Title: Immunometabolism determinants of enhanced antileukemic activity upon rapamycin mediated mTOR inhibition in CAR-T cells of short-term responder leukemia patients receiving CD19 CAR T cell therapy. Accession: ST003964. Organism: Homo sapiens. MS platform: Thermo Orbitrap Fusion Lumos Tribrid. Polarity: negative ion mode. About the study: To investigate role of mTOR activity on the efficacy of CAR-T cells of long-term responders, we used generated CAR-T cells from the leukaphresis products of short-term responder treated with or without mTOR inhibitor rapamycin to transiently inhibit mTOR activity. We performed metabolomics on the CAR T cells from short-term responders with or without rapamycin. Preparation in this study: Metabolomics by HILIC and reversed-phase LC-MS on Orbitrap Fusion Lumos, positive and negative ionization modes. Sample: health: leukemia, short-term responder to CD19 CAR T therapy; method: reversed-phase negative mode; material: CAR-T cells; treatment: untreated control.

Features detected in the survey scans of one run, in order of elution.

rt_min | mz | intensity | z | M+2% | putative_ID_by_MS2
0.59 | 235.9260 | 1.2e7 | - | - |
0.59 | 207.9311 | 3.6e6 | 1 | 1 |
0.59 | 233.9309 | 7.7e5 | - | - |
0.66 | 145.9309 | 2.5e6 | - | - |
0.70 | 352.8536 | 2.4e6 | 1 | - |
0.70 | 173.9262 | 1.2e6 | - | - |
0.70 | 129.9364 | 1.0e6 | - | - |
0.71 | 261.8508 | 1.4e6 | 1 | - |
0.78 | 116.9285 | 9.6e6 | - | - |
0.78 | 198.9364 | 1.1e6 | - | - |
0.83 | 117.9286 | 1.1e6 | - | - |
0.86 | 158.9786 | 2.1e6 | - | - |
0.89 | 115.9208 | 1.2e6 | - | - |
0.89 | 144.9235 | 1.0e6 | - | - |
0.92 | 275.9059 | 1.9e6 | 1 | 13 |
0.93 | 158.9786 | 5.7e6 | 1 | 15 |
0.93 | 272.9588 | 2.0e6 | 1 | 26 |
0.93 | 130.9836 | 9.5e5 | 1 | 15 |
0.96 | 226.9661 | 2.5e6 | 1 | 14 |
0.97 | 362.9409 | 3.8e6 | 1 | 13 |
0.97 | 294.9535 | 1.9e6 | 1 | 12 |
0.97 | 371.9009 | 1.8e6 | 1 | - |
0.97 | 439.8888 | 1.7e6 | 1 | - |
0.97 | 507.8758 | 1.6e6 | 1 | - |
0.97 | 498.9159 | 1.5e6 | 1 | 16 |
0.97 | 430.9285 | 1.4e6 | 1 | 14 |
0.97 | 575.8634 | 9.9e5 | - | - |
0.97 | 365.8879 | 8.5e5 | - | - |
0.98 | 566.9032 | 1.6e6 | 1 | 17 |
0.98 | 634.8912 | 1.2e6 | 1 | 19 |
0.98 | 702.8784 | 9.5e5 | 1 | - |
0.98 | 643.8512 | 9.1e5 | 1 | - |
0.98 | 394.8907 | 9.1e5 | - | - |
1.03 | 794.8651 | 8.9e5 | - | - |
1.05 | 725.3747 | 2.5e6 | - | - |
1.05 | 691.3810 | 2.1e6 | 2 | - |
1.05 | 861.3490 | 1.9e6 | 2 | - |
1.05 | 895.3429 | 1.8e6 | 1 | - |
1.05 | 997.3244 | 1.0e6 | 2 | - |
1.05 | 1099.3059 | 7.7e5 | - | - |
1.06 | 996.8223 | 5.6e6 | 1 | - |
1.06 | 657.3876 | 1.4e6 | - | - |
1.06 | 314.9328 | 1.0e6 | - | - |
1.06 | 623.3936 | 8.0e5 | - | - |
1.06 | 1065.3120 | 7.6e5 | 2 | - |
1.07 | 112.9856 | 6.4e7 | 1 | - |
1.07 | 656.8857 | 3.8e7 | 1 | 4 |
1.07 | 724.8728 | 3.2e7 | 1 | 4 |
1.07 | 792.8601 | 2.2e7 | 1 | - |
1.07 | 860.8472 | 1.5e7 | 1 | 4 |
1.07 | 758.8665 | 9.3e6 | 1 | - |
1.07 | 928.8348 | 8.7e6 | 1 | 5 |
1.07 | 690.8793 | 8.5e6 | 1 | - |
1.07 | 826.8541 | 7.3e6 | 1 | - |
1.07 | 834.8412 | 7.0e6 | 1 | - |
1.07 | 936.8220 | 5.2e6 | 1 | - |
1.07 | 894.8412 | 5.0e6 | 1 | - |
1.07 | 970.8157 | 3.9e6 | 1 | - |
1.07 | 962.8284 | 3.8e6 | 1 | - |
1.07 | 1064.8100 | 3.5e6 | 1 | - |
1.07 | 622.8920 | 3.2e6 | 1 | - |
1.07 | 1038.8034 | 3.2e6 | 1 | - |
1.07 | 1072.7971 | 2.7e6 | 1 | - |
1.07 | 759.3682 | 2.5e6 | 1 | - |
1.07 | 1132.7974 | 2.4e6 | 1 | - |
1.07 | 801.3489 | 2.4e6 | 2 | - |
1.07 | 827.3560 | 2.2e6 | 2 | - |
1.07 | 1106.7907 | 2.2e6 | 1 | 12 |
1.07 | 767.3552 | 2.0e6 | 2 | - |
1.07 | 835.3427 | 2.0e6 | 2 | - |
1.07 | 903.3298 | 2.0e6 | 2 | - |
1.07 | 1140.7849 | 1.9e6 | 1 | - |
1.07 | 1098.8023 | 1.8e6 | - | - |
1.07 | 1174.7780 | 1.6e6 | 1 | - |
1.07 | 929.3368 | 1.6e6 | 2 | - |
1.07 | 1200.7845 | 1.4e6 | - | - |
1.07 | 963.3304 | 1.3e6 | - | - |
1.07 | 1005.3111 | 1.3e6 | 2 | - |
1.07 | 1242.7655 | 9.9e5 | 1 | - |
1.07 | 979.3045 | 9.1e5 | 2 | - |
1.07 | 775.3422 | 9.0e5 | 2 | - |
1.07 | 1031.3180 | 8.9e5 | - | - |
1.07 | 1024.8094 | 8.0e5 | - | - |
1.07 | 1047.4723 | 7.5e5 | 3 | - |
1.07 | 1120.7835 | 7.5e5 | - | - |
1.08 | 588.8979 | 5.3e7 | 1 | 4 |
1.08 | 740.8468 | 1.4e7 | 1 | 10 |
1.08 | 808.8340 | 1.1e7 | 1 | 9 |
1.08 | 732.8599 | 7.9e6 | 1 | - |
1.08 | 876.8211 | 7.8e6 | 1 | 10 |
1.08 | 766.8534 | 7.6e6 | 1 | - |
1.08 | 800.8472 | 7.1e6 | 1 | - |
1.08 | 698.8664 | 6.8e6 | 1 | - |
1.08 | 868.8343 | 6.0e6 | 1 | - |
1.08 | 944.8086 | 5.7e6 | 1 | 11 |
1.08 | 902.8281 | 5.3e6 | 1 | - |
1.08 | 664.8728 | 4.9e6 | 1 | - |
1.08 | 1012.7964 | 4.0e6 | 1 | 9 |
1.08 | 1004.8093 | 3.8e6 | - | - |
1.08 | 842.8276 | 3.4e6 | 1 | - |
1.08 | 1080.7842 | 3.0e6 | 1 | - |
1.08 | 1030.8150 | 2.6e6 | - | - |
1.08 | 978.8026 | 2.3e6 | 1 | - |
1.08 | 630.8794 | 2.3e6 | - | - |
1.08 | 793.3620 | 2.3e6 | 2 | - |
1.08 | 1148.7718 | 2.0e6 | 1 | - |
1.08 | 733.3617 | 2.0e6 | 2 | - |
1.08 | 1046.7901 | 1.8e6 | 1 | - |
1.08 | 699.3680 | 1.7e6 | 2 | - |
1.08 | 869.3359 | 1.7e6 | 2 | - |
1.08 | 937.3238 | 1.6e6 | 2 | - |
1.08 | 971.3176 | 1.5e6 | 2 | - |
1.08 | 1216.7590 | 1.4e6 | 1 | - |
1.08 | 1114.7776 | 1.4e6 | 1 | - |
1.08 | 1039.3049 | 1.3e6 | - | - |
1.08 | 1208.7719 | 1.2e6 | 1 | - |
1.08 | 1073.2988 | 1.1e6 | 2 | - |
1.08 | 1182.7648 | 1.1e6 | 1 | - |
1.08 | 1284.7462 | 1.1e6 | 1 | - |
1.08 | 945.3104 | 1.0e6 | 2 | - |
1.08 | 843.3294 | 1.0e6 | 2 | - |
1.08 | 877.3227 | 9.9e5 | 2 | - |
1.08 | 1250.7528 | 8.8e5 | 1 | - |
1.08 | 1054.7778 | 8.4e5 | 1 | - |
1.08 | 1107.2926 | 8.4e5 | 2 | - |
1.08 | 1098.1218 | 8.3e5 | - | - |
1.08 | 1175.2795 | 8.1e5 | - | - |
1.08 | 1070.1348 | 8.0e5 | - | - |
1.08 | 1052.7957 | 7.7e5 | - | - |
1.09 | 316.9480 | 6.0e7 | 1 | 2 |
1.09 | 452.9230 | 5.9e7 | 1 | 3 |
1.09 | 520.9102 | 5.6e7 | 1 | 4 |
1.09 | 384.9352 | 5.0e7 | 1 | 3 |
1.09 | 774.8403 | 3.6e6 | 1 | - |
1.09 | 910.8150 | 2.9e6 | 1 | - |
1.09 | 706.8533 | 2.9e6 | 1 | - |
1.09 | 665.3745 | 1.1e6 | 2 | - |
1.09 | 809.3357 | 9.5e5 | 1 | - |
1.09 | 911.3167 | 9.5e5 | 2 | - |
1.09 | 741.3485 | 8.9e5 | - | - |
1.09 | 1030.1344 | 8.4e5 | - | - |
1.09 | 1013.2981 | 7.7e5 | 2 | - |
1.10 | 248.9605 | 5.6e7 | 1 | 2 |
1.10 | 604.8721 | 2.0e7 | 1 | 9 |
1.10 | 536.8841 | 1.9e7 | 1 | 9 |
1.10 | 672.8596 | 1.6e7 | 1 | 9 |
1.10 | 468.8968 | 1.6e7 | 1 | 7 |
1.10 | 180.9731 | 1.3e7 | 1 | - |
1.10 | 400.9095 | 8.7e6 | 1 | 8 |
1.10 | 332.9220 | 5.8e6 | - | - |
1.10 | 620.8460 | 3.6e6 | 1 | 15 |
1.10 | 688.8334 | 3.3e6 | 1 | 15 |
1.10 | 552.8583 | 2.9e6 | - | - |
1.10 | 756.8205 | 2.9e6 | 1 | 19 |
1.10 | 824.8081 | 2.6e6 | 1 | - |
1.10 | 892.7952 | 1.9e6 | - | - |
1.10 | 884.8084 | 1.3e6 | 1 | - |
1.10 | 850.8154 | 1.3e6 | 1 | - |
1.10 | 896.8944 | 1.3e6 | - | - |
1.10 | 960.7824 | 1.2e6 | 1 | - |
1.10 | 816.8214 | 1.2e6 | 1 | - |
1.10 | 748.8336 | 1.1e6 | 1 | - |
1.10 | 952.7958 | 1.1e6 | 1 | - |
1.10 | 918.8027 | 1.1e6 | 1 | - |
1.10 | 1028.7707 | 1.1e6 | - | - |
1.10 | 986.7900 | 9.2e5 | 1 | - |
1.10 | 854.9146 | 8.8e5 | - | - |
1.10 | 1020.7834 | 8.3e5 | 1 | - |
1.10 | 638.8662 | 8.1e5 | - | - |
1.10 | 1096.7589 | 7.9e5 | - | - |
1.11 | 577.0287 | 6.0e6 | - | - |
1.11 | 645.0166 | 5.9e6 | - | - |
1.11 | 713.0037 | 5.3e6 | - | - |
1.11 | 780.9910 | 4.2e6 | 1 | - |
1.11 | 848.9781 | 2.9e6 | - | - |
1.11 | 264.9343 | 2.6e6 | - | - |
1.11 | 796.9649 | 2.2e6 | - | - |
1.11 | 660.9905 | 2.1e6 | - | - |
1.11 | 728.9776 | 2.1e6 | - | - |
1.11 | 714.8426 | 2.0e6 | 1 | - |
1.11 | 484.8707 | 1.9e6 | - | - |
1.11 | 916.9656 | 1.8e6 | - | - |
1.11 | 864.9521 | 1.6e6 | - | - |
1.11 | 782.8289 | 1.6e6 | 1 | - |
1.11 | 984.9531 | 1.3e6 | - | - |
1.11 | 128.9596 | 1.1e6 | - | - |
1.11 | 888.7946 | 9.9e5 | - | - |
1.11 | 786.9269 | 9.1e5 | - | - |
1.11 | 712.8400 | 8.1e5 | - | - |
1.11 | 964.8818 | 7.9e5 | - | - |
1.11 | 416.8837 | 7.6e5 | - | - |
1.12 | 112.9856 | 5.7e7 | - | - |
1.12 | 305.0790 | 1.9e7 | 1 | 4 | C8H18N2O4S [M-H+HCOONa]-
1.12 | 441.0541 | 8.0e6 | - | - |
1.12 | 509.0411 | 7.7e6 | - | - |
1.12 | 373.0662 | 6.8e6 | - | - |
1.12 | 390.9012 | 4.7e6 | - | - |
1.12 | 458.8890 | 3.4e6 | - | - |
1.12 | 510.8814 | 3.1e6 | - | - |
1.12 | 442.8942 | 3.1e6 | - | - |
1.12 | 578.8691 | 2.8e6 | - | - |
1.12 | 526.8761 | 2.8e6 | - | - |
1.12 | 646.8565 | 2.2e6 | 1 | - |
1.12 | 593.0028 | 1.8e6 | - | - |
1.12 | 752.8203 | 1.7e6 | - | - |
1.12 | 684.8332 | 1.5e6 | - | - |
1.12 | 820.8074 | 1.5e6 | - | - |
1.12 | 474.8628 | 1.3e6 | - | - |
1.12 | 526.8549 | 1.3e6 | - | - |
1.12 | 457.0278 | 1.2e6 | - | - |
1.12 | 406.8756 | 1.1e6 | - | - |
1.12 | 338.8880 | 1.1e6 | - | - |
1.12 | 444.8916 | 1.0e6 | - | - |
1.12 | 700.8069 | 1.0e6 | - | - |
1.12 | 512.8787 | 9.9e5 | - | - |
1.12 | 458.8686 | 9.3e5 | - | - |
1.12 | 836.7815 | 9.0e5 | - | - |
1.12 | 395.9569 | 8.8e5 | - | - |
1.12 | 904.7689 | 8.7e5 | - | - |
1.12 | 580.8667 | 8.3e5 | - | - |
1.12 | 376.9035 | 7.9e5 | - | - |
1.13 | 237.0915 | 3.7e7 | 1 | 5 | C8H18N2O4S [M-H]-
1.13 | 164.9570 | 7.4e6 | - | - |
1.13 | 254.9264 | 7.0e6 | - | - |
1.13 | 322.9140 | 5.9e6 | - | - |
1.13 | 306.9193 | 4.1e6 | - | - |
1.13 | 238.9316 | 3.5e6 | - | - |
1.13 | 232.9445 | 3.2e6 | - | - |
1.13 | 374.9064 | 3.0e6 | - | - |
1.13 | 225.0616 | 1.6e6 | - | - |
1.13 | 308.9164 | 1.1e6 | - | - |
1.13 | 270.9003 | 8.6e5 | - | - |
1.14 | 497.1722 | 2.1e6 | 1 | - |
1.15 | 295.0502 | 1.1e7 | 1 | 35 |
1.15 | 415.0093 | 3.5e6 | 1 | 34 |
1.15 | 181.9661 | 2.9e6 | - | - |
1.15 | 390.8045 | 2.0e6 | - | - |
1.15 | 392.8017 | 1.9e6 | - | - |
1.15 | 534.9678 | 1.8e6 | - | - |
1.15 | 384.0882 | 1.8e6 | - | - |
1.15 | 472.9676 | 1.7e6 | - | - |
1.15 | 330.8015 | 1.7e6 | - | - |
1.15 | 145.0620 | 1.4e6 | - | - |
1.15 | 474.9647 | 1.4e6 | - | - |
1.15 | 328.8044 | 1.4e6 | - | - |
1.15 | 268.8010 | 1.3e6 | - | - |
1.15 | 353.0089 | 1.3e6 | - | - |
1.15 | 454.8024 | 1.2e6 | - | - |
1.15 | 421.8842 | 9.7e5 | - | - |
1.15 | 474.7867 | 9.7e5 | - | - |
1.15 | 355.0058 | 9.4e5 | - | - |
1.15 | 183.9630 | 9.3e5 | - | - |
1.15 | 450.7604 | 9.0e5 | - | - |
1.15 | 270.7980 | 7.9e5 | - | - |
1.15 | 654.9275 | 7.8e5 | - | - |
1.15 | 266.8039 | 7.7e5 | - | - |
1.15 | 504.0471 | 7.7e5 | - | - |
1.16 | 154.9284 | 2.0e7 | - | - |
1.16 | 124.0074 | 1.2e7 | 1 | 5 | C2H7NO3S [M-H]-
1.16 | 215.0328 | 1.2e7 | 1 | 35 |
1.16 | 357.0504 | 1.0e7 | 1 | 4 |
1.16 | 336.8876 | 7.4e6 | - | - |
1.16 | 156.9254 | 6.8e6 | - | - |
1.16 | 274.8871 | 6.1e6 | - | - |
1.16 | 243.9663 | 4.4e6 | - | - |
1.16 | 212.8869 | 4.3e6 | - | - |
1.16 | 394.8460 | 4.0e6 | - | - |
1.16 | 335.0686 | 3.9e6 | 1 | 4 |
1.16 | 477.0093 | 3.7e6 | 1 | - |
1.16 | 332.8460 | 3.4e6 | - | - |
1.16 | 456.8466 | 3.1e6 | - | - |
1.16 | 132.0303 | 2.8e6 | - | - |
1.16 | 214.8840 | 2.8e6 | - | - |
1.16 | 272.8425 | 2.4e6 | - | - |
1.16 | 334.8431 | 2.3e6 | - | - |
1.16 | 270.8455 | 2.2e6 | - | - |
1.16 | 363.9253 | 2.2e6 | - | - |
1.16 | 276.8841 | 2.1e6 | - | - |
1.16 | 596.9686 | 1.8e6 | - | - |
1.16 | 452.8051 | 1.7e6 | - | - |
1.16 | 455.0277 | 1.7e6 | - | - |
1.16 | 136.9175 | 1.6e6 | - | - |
1.16 | 256.8766 | 1.3e6 | - | - |
1.16 | 574.9862 | 1.2e6 | - | - |
1.16 | 396.8437 | 1.2e6 | - | - |
1.16 | 576.8051 | 1.2e6 | - | - |
1.16 | 483.8841 | 1.2e6 | - | - |
1.16 | 318.8771 | 1.2e6 | - | - |
1.16 | 225.9866 | 1.1e6 | - | - |
1.16 | 514.8048 | 1.1e6 | - | - |
1.16 | 214.0487 | 1.1e6 | - | - |
1.16 | 385.9638 | 1.1e6 | - | - |
1.16 | 301.9251 | 1.0e6 | - | - |
1.16 | 152.8838 | 1.0e6 | - | - |
1.16 | 287.9868 | 9.9e5 | - | - |
1.16 | 461.9024 | 8.8e5 | - | - |
1.16 | 150.8867 | 8.8e5 | - | - |
1.16 | 407.9459 | 8.0e5 | - | - |
1.16 | 478.8283 | 7.6e5 | - | - |
1.17 | 146.0460 | 1.8e7 | 1 | - | C5H9NO4 [M-H]-
1.17 | 216.9285 | 1.2e7 | - | - |
1.17 | 314.9058 | 5.0e6 | - | - |
1.17 | 198.9179 | 4.6e6 | - | - |
1.17 | 266.0048 | 2.8e6 | 1 | - |
1.17 | 434.8646 | 2.4e6 | - | - |
1.17 | 286.0604 | 2.1e6 | 1 | - |
1.17 | 204.0045 | 2.0e6 | - | - |
1.17 | 217.0483 | 2.0e6 | - | - |
1.17 | 412.8828 | 1.3e6 | - | - |
1.17 | 168.0432 | 1.2e6 | - | - |
1.17 | 554.8231 | 9.6e5 | - | - |
1.17 | 170.9024 | 8.4e5 | - | - |
1.17 | 221.9844 | 8.4e5 | - | - |
1.17 | 252.9053 | 7.7e5 | - | - |
1.18 | 132.9465 | 1.2e7 | - | - |
1.18 | 134.9430 | 4.4e6 | - | - |
1.18 | 257.8115 | 3.5e6 | - | - |
1.18 | 259.8084 | 3.5e6 | - | - |
1.18 | 128.0354 | 1.6e6 | - | - |
1.18 | 261.8054 | 1.2e6 | - | - |
1.18 | 244.0229 | 8.9e5 | - | - |
1.19 | 194.9469 | 1.5e7 | - | - |
1.19 | 176.9361 | 1.0e7 | - | - |
1.19 | 292.9238 | 1.0e6 | - | - |
1.20 | 136.8918 | 1.1e7 | - | - |
1.20 | 242.0801 | 2.2e6 | 1 | - |
1.20 | 354.0729 | 1.6e6 | 1 | - |
1.20 | 292.0726 | 1.3e6 | 1 | 31 |
1.20 | 134.8949 | 3.2e7 | - | - |
1.20 | 153.8688 | 4.5e6 | - | - |
1.20 | 135.8948 | 3.5e6 | 1 | 33 |
1.20 | 223.8319 | 1.1e6 | - | - |
1.20 | 319.8118 | 1.1e6 | - | - |
1.21 | 221.8349 | 1.8e6 | - | - |
1.21 | 132.9006 | 1.5e6 | - | - |
1.25 | 153.8691 | 4.7e6 | - | - |
1.25 | 155.8660 | 3.4e6 | - | - |
1.26 | 209.8088 | 1.7e6 | - | - |
1.27 | 211.8059 | 8.3e5 | - | - |
1.28 | 207.8118 | 1.2e6 | - | - |
1.28 | 425.0820 | 1.2e6 | 1 | 8 |
1.29 | 174.8400 | 2.7e6 | - | - |
1.29 | 172.8430 | 2.6e6 | - | - |
1.29 | 176.8371 | 9.2e5 | - | - |
1.29 | 157.8632 | 8.4e5 | - | - |
1.31 | 198.8085 | 1.4e6 | - | - |
1.33 | 162.8404 | 2.3e6 | - | - |
1.34 | 322.0457 | 3.8e6 | 1 | 2 |
1.34 | 205.8400 | 3.7e6 | - | - |
1.34 | 207.8370 | 3.6e6 | 1 | 33 |
1.34 | 179.8423 | 1.2e6 | - | - |
1.35 | 197.8083 | 6.6e7 | - | - |
1.35 | 177.8453 | 1.1e6 | - | - |
1.36 | 195.8119 | 5.2e7 | - | - |
1.36 | 199.8049 | 3.2e7 | 1 | 22 |
1.36 | 193.8168 | 3.2e6 | - | - |
1.36 | 162.8397 | 2.9e6 | - | - |
1.36 | 196.8121 | 1.1e6 | - | - |
1.40 | 196.8954 | 1.2e6 | - | - |
1.50 | 133.0143 | 5.2e6 | 1 | 1 | C4H5O5-
1.50 | 225.8976 | 1.3e6 | 1 | 34 |
1.52 | 215.8688 | 1.4e6 | - | - |
1.52 | 217.8658 | 8.7e5 | - | - |
1.52 | 255.8224 | 7.6e5 | - | - |
1.55 | 284.9635 | 1.1e6 | 1 | 89 |
1.56 | 134.8947 | 1.7e6 | - | - |
1.56 | 146.0459 | 1.5e6 | 1 | - |
1.57 | 348.1680 | 9.3e5 | 1 | - |
1.60 | 112.9857 | 1.5e6 | 1 | - |
1.62 | 380.9872 | 8.9e5 | 1 | 31 |
1.63 | 323.0288 | 4.7e7 | 1 | 2 |
1.63 | 647.0649 | 1.0e6 | 1 | 7 |
1.63 | 421.0058 | 9.3e5 | 1 | - |
1.63 | 391.0161 | 8.5e5 | 1 | - |
1.64 | 693.1188 | 6.6e6 | 1 | 6 |
1.64 | 670.0920 | 5.2e6 | 1 | 5 |
1.64 | 444.0330 | 2.2e6 | 1 | 2 |
1.64 | 404.0146 | 2.1e6 | 1 | 30 |
1.64 | 715.1008 | 1.8e6 | 1 | 5 |
1.64 | 422.9540 | 1.5e6 | 1 | 12 |
1.64 | 692.0737 | 1.5e6 | 1 | 5 |
1.64 | 466.0147 | 1.1e6 | 1 | - |
1.64 | 421.9459 | 7.6e5 | - | - |
1.65 | 346.0560 | 8.8e7 | 1 | 2 |
1.65 | 445.9809 | 3.5e6 | 1 | 11 |
1.65 | 414.0435 | 3.2e6 | 1 | 2 | C11H14N5NaO9P-
1.65 | 235.9261 | 3.1e6 | 1 | 2 |
1.65 | 444.9729 | 1.9e6 | - | - |
1.65 | 207.9311 | 8.6e5 | - | - |
1.66 | 116.9286 | 8.4e6 | - | - |
1.66 | 117.9287 | 9.8e5 | 1 | - |
1.68 | 653.1401 | 1.1e6 | 1 | - |
1.69 | 488.9990 | 1.0e6 | 1 | - |
1.69 | 458.0698 | 9.4e5 | 1 | - |
1.69 | 540.0539 | 7.7e5 | 1 | - |
1.69 | 306.0767 | 1.2e7 | 1 | 4 |
1.69 | 286.1747 | 3.2e6 | 1 | 2 |
1.69 | 124.1219 | 2.2e6 | 1 | - |
1.69 | 174.0408 | 1.8e6 | 1 | - |
1.69 | 328.0586 | 1.5e6 | 1 | 3 |
